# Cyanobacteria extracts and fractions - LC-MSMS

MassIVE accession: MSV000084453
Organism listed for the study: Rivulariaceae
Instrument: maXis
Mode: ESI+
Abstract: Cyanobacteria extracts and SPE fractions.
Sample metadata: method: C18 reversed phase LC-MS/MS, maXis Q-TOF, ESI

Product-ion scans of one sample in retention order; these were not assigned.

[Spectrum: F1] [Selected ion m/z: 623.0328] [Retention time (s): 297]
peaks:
269.9229[39]
289.9309[50]
291.9257[38]
331.9440[101]
351.9514[83]
393.9639[167]
395.9598[36]
413.9703[112]
415.9659[127]
455.9825[154]
457.9784[60]
475.9895[170]
477.9854[315]
478.9845[41]
540.0037[799]
541.0074[118]
558.0157[233]
623.0322[1000]

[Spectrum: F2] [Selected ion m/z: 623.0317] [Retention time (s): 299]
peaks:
269.9246[44]
289.9316[56]
331.9434[80]
351.9507[60]
353.9465[37]
393.9628[149]
413.9692[94]
415.9641[80]
455.9822[147]
457.9779[44]
475.9893[159]
477.9848[302]
540.0028[749]
541.0063[86]
558.0151[229]
623.0322[1000]

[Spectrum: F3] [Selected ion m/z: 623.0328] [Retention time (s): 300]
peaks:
125.9657[41]
287.9343[41]
289.9291[59]
290.9154[40]
291.9264[41]
331.9434[94]
333.9397[40]
351.9517[90]
353.9464[52]
393.9625[208]
395.9595[50]
413.9714[115]
415.9644[116]
455.9814[189]
457.9788[65]
475.9891[177]
477.9847[372]
540.0037[947]
541.0078[89]
558.0156[302]
623.0322[1000]

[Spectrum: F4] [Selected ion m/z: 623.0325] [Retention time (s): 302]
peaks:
289.9293[60]
291.9263[47]
331.9432[93]
351.9513[69]
353.9460[47]
393.9630[201]
395.9594[40]
413.9694[128]
415.9646[117]
455.9829[183]
457.9787[59]
475.9911[190]
477.9863[370]
478.9839[49]
540.0040[871]
541.0060[107]
558.0150[282]
623.0324[1000]

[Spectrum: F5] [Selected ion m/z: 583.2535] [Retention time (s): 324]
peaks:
403.0252[41]
452.2041[43]
466.2383[57]
476.0053[34]
477.2641[42]
495.2696[85]
503.2429[143]
504.2401[116]
510.2300[90]
521.2617[49]
539.2626[1000]
540.2635[431]
541.2676[137]
558.0105[39]
565.2424[43]
566.2374[36]
583.2509[610]

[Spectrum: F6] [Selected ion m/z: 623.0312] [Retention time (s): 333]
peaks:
287.9362[38]
289.9302[51]
290.9149[44]
291.9254[40]
331.9447[91]
333.9398[36]
351.9507[72]
353.9460[43]
373.9571[45]
393.9627[171]
395.9609[46]
413.9704[126]
415.9648[121]
455.9812[185]
457.9791[51]
475.9896[210]
477.9855[305]
478.9832[40]
540.0037[897]
541.0072[104]
558.0146[282]
623.0320[1000]

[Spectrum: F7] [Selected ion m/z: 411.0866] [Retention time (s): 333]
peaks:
162.8938[24]
223.0241[24]
369.1256[22]
411.0875[1000]

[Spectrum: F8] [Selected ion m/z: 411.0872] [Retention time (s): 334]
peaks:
224.9214[15]
411.0858[1000]

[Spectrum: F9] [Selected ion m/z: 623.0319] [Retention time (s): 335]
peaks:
269.9230[38]
289.9306[36]
331.9449[77]
351.9517[47]
353.9461[36]
393.9640[130]
413.9696[102]
415.9648[95]
455.9840[133]
457.9816[36]
475.9884[140]
477.9847[251]
478.9845[35]
540.0039[762]
541.0087[98]
558.0148[230]
623.0317[1000]

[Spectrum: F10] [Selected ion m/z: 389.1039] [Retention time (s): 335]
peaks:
149.0208[76]
150.0238[27]
151.0013[23]
167.0336[109]
169.0161[30]
207.0152[242]
208.0190[23]
209.0093[23]
223.0475[255]
224.0482[105]
225.0263[1000]
226.0267[229]
227.0233[65]
265.0044[36]
268.9697[31]
281.0388[88]
283.0202[60]
284.0169[24]
284.9943[30]
299.0483[294]
300.0504[88]
301.0489[60]

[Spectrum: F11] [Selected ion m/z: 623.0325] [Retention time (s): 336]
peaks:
269.9243[39]
289.9306[54]
290.9160[42]
331.9432[104]
351.9500[57]
393.9633[192]
413.9698[135]
415.9654[124]
455.9834[166]
457.9787[47]
475.9893[168]
477.9852[291]
540.0038[834]
541.0059[98]
558.0161[272]
623.0322[1000]

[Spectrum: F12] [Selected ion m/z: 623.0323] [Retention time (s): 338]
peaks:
289.9295[49]
290.9147[42]
331.9422[85]
351.9509[78]
353.9468[40]
373.9551[38]
393.9629[175]
413.9698[101]
415.9654[109]
455.9819[183]
457.9793[57]
475.9902[173]
477.9848[293]
478.9861[38]
540.0040[759]
541.0063[83]
558.0161[261]
623.0317[1000]
